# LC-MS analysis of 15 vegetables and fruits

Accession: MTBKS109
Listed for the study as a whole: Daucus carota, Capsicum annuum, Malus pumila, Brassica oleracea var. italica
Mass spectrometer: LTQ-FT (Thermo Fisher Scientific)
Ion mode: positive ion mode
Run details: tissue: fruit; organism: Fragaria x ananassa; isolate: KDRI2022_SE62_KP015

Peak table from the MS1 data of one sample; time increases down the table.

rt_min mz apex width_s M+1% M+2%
50.18 417.248 1.7e4 16 - -
50.18 438.293 6.7e3 19 - -
50.24 524.248 4.8e4 18 - -
50.24 345.169 3.9e4 18 - -
50.24 531.185 2.8e4 18 - -
50.24 650.432 2.2e4 38 - -
50.24 331.153 1.9e4 14 - -
50.30 464.249 8.2e3 30 - -
50.35 459.225 1.1e4 30 - -
50.35 239.212 6.7e3 42 - -
50.42 551.213 3.9e4 19 - -
50.42 823.339 2.6e4 42 - -
50.48 548.345 4.6e4 51 28 -
50.55 444.318 9.8e3 24 - -
50.62 670.705 9.1e3 68 - -
50.75 436.290 7.1e4 21 - -
50.75 579.219 4.2e4 21 - -
50.75 539.226 1.2e4 29 - -
50.75 694.456 1.1e4 55 - -
50.82 333.118 1.7e4 17 - -
50.82 751.776 1.2e4 17 - -
50.82 270.097 8.3e3 72 - -
50.91 592.372 5.7e4 51 31 -
50.91 613.691 1.5e4 87 - -
50.97 255.195 3.6e4 18 - -
50.97 959.663 1.5e4 32 - -
50.97 271.080 6.5e3 29 - -
50.97 253.071 5.6e3 24 - -
51.03 935.426 4.1e4 14 - -
51.03 494.296 3.9e4 18 - -
51.03 317.195 3.4e4 27 - -
51.03 843.097 2.7e4 35 - -
51.03 290.232 1.6e4 18 - -
51.03 343.265 8.1e3 28 - -
51.09 295.102 3.6e4 18 - -
51.09 747.087 2.7e4 18 - -
51.09 571.250 1.9e4 18 - -
51.15 515.285 3.0e4 18 - -
51.15 967.423 1.9e4 122 - -
51.15 239.211 7.3e3 24 - -
